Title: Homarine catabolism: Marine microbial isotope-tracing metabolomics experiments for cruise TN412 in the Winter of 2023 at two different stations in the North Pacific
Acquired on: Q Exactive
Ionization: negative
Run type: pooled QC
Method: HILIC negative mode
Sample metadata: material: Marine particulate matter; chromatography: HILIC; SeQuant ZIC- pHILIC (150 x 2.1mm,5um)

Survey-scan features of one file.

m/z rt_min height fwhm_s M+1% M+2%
69.008 7.91 1.6e5 5 - -
139.050 7.91 9.0e4 10 - -
79.029 7.91 7.7e4 11 - -
104.024 7.91 7.5e4 8 - -
184.007 7.93 5.2e4 16 - -
61.004 7.94 7.3e4 29 - -
336.328 7.97 4.5e4 9 - -
239.140 8.01 4.6e4 15 - -
61.017 8.02 2.0e5 14 - -
214.080 8.02 1.4e5 64 - -
411.983 8.02 5.5e4 15 - -
146.054 8.02 4.4e4 9 - -
116.071 8.04 2.7e5 14 - -
61.017 8.05 3.5e5 14 - -
138.019 8.05 9.0e4 127 - -
178.071 8.07 3.4e5 14 - -
61.036 8.07 6.9e4 49 - -
115.050 8.07 4.2e4 32 - -
95.979 8.08 1.7e5 47 - -
130.086 8.08 1.4e5 14 - -
161.083 8.08 1.4e5 18 - -
213.089 8.08 1.0e5 10 - -
120.019 8.08 8.8e4 20 - -
166.062 8.08 7.0e4 9 - -
93.045 8.08 5.3e4 10 - -
96.044 8.08 4.8e4 17 - -
148.043 8.08 4.6e4 14 - -
187.073 8.08 4.3e4 13 - -
122.054 8.08 4.1e4 12 - -
239.105 8.11 6.3e4 9 - -
227.105 8.11 4.1e4 13 - -
61.001 8.13 2.6e5 14 - -
159.030 8.13 5.8e4 10 - -
129.032 8.19 5.1e4 10 - -
86.024 8.20 2.9e5 49 - -
126.995 8.20 9.5e4 18 - -
150.016 8.20 7.3e4 16 - -
123.055 8.22 4.2e5 60 - -
90.009 8.22 3.2e5 9 - -
107.024 8.22 3.2e5 11 - -
95.024 8.22 3.2e5 11 - -
162.067 8.22 3.0e5 10 - -
93.008 8.22 2.5e5 6 - -
96.056 8.22 2.5e5 8 - -
146.071 8.22 2.4e5 37 - -
149.046 8.22 2.1e5 8 - -
121.040 8.22 2.1e5 8 - -
108.056 8.22 2.0e5 10 - -
89.013 8.22 1.9e5 6 - -
198.078 8.22 1.8e5 10 - -
119.060 8.22 1.7e5 12 - -
185.083 8.22 1.6e5 6 - -
135.055 8.22 1.6e5 6 - -
146.035 8.22 1.5e5 9 - -
162.078 8.22 1.4e5 8 - -
165.077 8.22 1.1e5 10 - -
174.078 8.22 1.1e5 6 - -
107.037 8.22 1.1e5 29 - -
117.020 8.22 9.6e4 5 - -
158.046 8.22 9.5e4 16 - -
148.062 8.22 9.1e4 9 - -
166.062 8.22 8.2e4 8 - -
140.046 8.22 7.8e4 30 - -
169.051 8.22 7.4e4 43 - -
186.965 8.22 7.2e4 16 - -
179.057 8.22 7.0e4 6 - -
117.045 8.22 6.8e4 70 - -
193.073 8.22 6.2e4 33 - -
147.030 8.22 6.1e4 26 - -
110.024 8.22 5.8e4 8 - -
242.105 8.22 5.7e4 9 - -
215.068 8.22 4.3e4 6 - -
172.051 8.22 4.3e4 15 - -
65.997 8.23 3.6e5 11 - -
79.956 8.23 2.3e5 22 - -
138.066 8.23 2.2e5 12 - -
146.972 8.23 1.1e5 22 - -
125.990 8.23 9.5e4 17 - -
122.071 8.23 7.2e4 6 - -
122.975 8.23 5.5e4 21 - -
134.048 8.23 4.6e4 36 - -
106.980 8.25 1.5e5 23 - -
184.062 8.25 1.3e5 6 - -
129.038 8.25 1.1e5 14 - -
104.024 8.25 8.6e4 22 - -
144.957 8.25 8.1e4 21 - -
237.089 8.25 6.3e4 30 - -
209.969 8.25 5.2e4 22 - -
229.084 8.25 5.1e4 24 - -
93.045 8.25 4.9e4 14 - -
176.046 8.25 4.9e4 16 - -
141.066 8.25 4.8e4 21 - -
252.938 8.26 8.3e4 19 - -
292.931 8.28 7.1e4 23 - -
103.039 8.28 4.9e4 17 - -
546.825 8.28 4.6e4 51 - -
96.969 8.28 4.1e4 15 - -
76.003 8.29 7.2e4 7 - -
162.041 8.34 1.1e5 18 - -
61.027 8.34 6.6e4 40 - -
109.005 8.35 6.7e4 5 - -
139.016 8.37 2.4e5 12 - -
358.902 8.37 7.5e4 22 - -
267.074 8.40 1.3e5 17 - -
398.895 8.40 4.8e4 15 - -
171.067 8.43 4.4e5 55 - -
107.043 8.43 4.4e5 26 9 -
80.964 8.43 3.7e5 37 - -
186.078 8.43 3.0e5 24 - -
125.035 8.43 1.5e5 37 - -
164.082 8.43 1.4e5 13 - -
190.073 8.43 1.3e5 26 - -
85.028 8.43 1.1e5 97 - -
152.046 8.43 1.1e5 21 - -
135.030 8.43 9.2e4 25 - -
164.046 8.43 8.9e4 11 - -
123.067 8.43 8.0e4 8 - -
188.057 8.43 7.7e4 23 - -
188.093 8.43 7.5e4 21 - -
178.062 8.43 6.0e4 13 - -
81.045 8.45 4.7e5 28 - -
150.066 8.45 3.8e5 25 - -
76.987 8.45 1.4e5 21 - -
111.019 8.45 1.3e5 9 - -
133.059 8.45 1.1e5 48 - -
214.081 8.45 1.1e5 4 - -
201.078 8.45 9.5e4 11 - -
115.029 8.45 7.0e4 44 - -
95.060 8.45 6.5e4 6 - -
230.105 8.45 5.3e4 21 - -
158.035 8.45 4.3e4 15 - -
61.001 8.46 2.1e5 4 - -
61.017 8.48 3.3e5 14 - -
184.007 8.48 4.3e4 29 - -
142.040 8.49 1.0e5 24 - -
196.062 8.49 8.4e4 10 - -
134.059 8.49 5.6e4 11 - -
149.054 8.49 5.1e4 39 - -
132.039 8.49 4.9e4 8 - -
155.036 8.49 4.9e4 41 - -
131.060 8.49 4.3e4 13 - -
76.969 8.51 4.4e5 16 - -
61.017 8.51 2.2e5 13 - -
160.051 8.51 1.3e5 23 - -
156.056 8.51 1.1e5 23 - -
180.077 8.51 4.7e4 24 - -
114.935 8.51 4.4e4 47 - -
161.046 8.52 1.3e5 22 - -
121.059 8.52 5.1e4 22 - -
211.912 8.54 5.5e4 18 - -
203.082 8.54 5.0e4 17 - -
172.070 8.54 4.2e4 31 - -
170.996 8.55 9.2e4 29 - -
227.105 8.55 4.5e4 11 - -
171.138 8.57 4.2e4 35 - -
212.235 8.57 4.2e4 9 - -
159.067 8.58 4.6e5 23 - -
157.051 8.58 4.2e5 41 - -
147.067 8.58 4.1e5 27 - -
107.024 8.58 3.3e5 21 - -
144.056 8.58 2.5e5 36 - -
189.078 8.58 2.1e5 22 - -
198.078 8.58 2.0e5 24 - -
98.035 8.58 1.0e5 8 - -
94.040 8.58 9.7e4 12 - -
176.082 8.58 7.0e4 24 - -
143.035 8.58 6.8e4 11 - -
211.074 8.58 6.7e4 20 - -
303.903 8.58 6.3e4 6 - -
200.057 8.58 6.0e4 51 - -
77.968 8.58 5.4e4 37 - -
185.046 8.58 4.5e4 17 - -
116.034 8.58 4.4e4 25 - -
215.068 8.58 4.3e4 22 - -
61.002 8.60 2.2e5 6 - -
116.927 8.60 1.4e5 173 - -
137.046 8.61 5.4e4 49 - -
103.998 8.61 4.4e4 9 - -
183.067 8.63 1.1e5 34 - -
203.093 8.63 7.4e4 21 - -
152.985 8.63 5.3e4 12 - -
132.019 8.63 4.7e4 23 - -
199.062 8.63 4.7e4 20 - -
255.100 8.63 4.3e4 31 - -
377.983 8.63 4.3e4 11 - -
116.024 8.65 1.6e5 12 - -
367.882 8.65 1.5e5 30 - -
187.062 8.65 1.4e5 58 - -
111.019 8.65 1.1e5 32 - -
243.100 8.65 5.8e4 65 - -
212.132 8.65 5.1e4 77 - -
242.105 8.65 4.4e4 19 - -
61.037 8.65 4.1e4 14 - -
122.035 8.66 3.7e5 22 - -
110.035 8.66 3.5e5 21 - -
124.051 8.66 3.0e5 21 - -
108.019 8.66 2.2e5 17 - -
134.071 8.66 2.2e5 20 - -
177.078 8.66 2.1e5 25 - -
67.029 8.66 1.8e5 22 - -
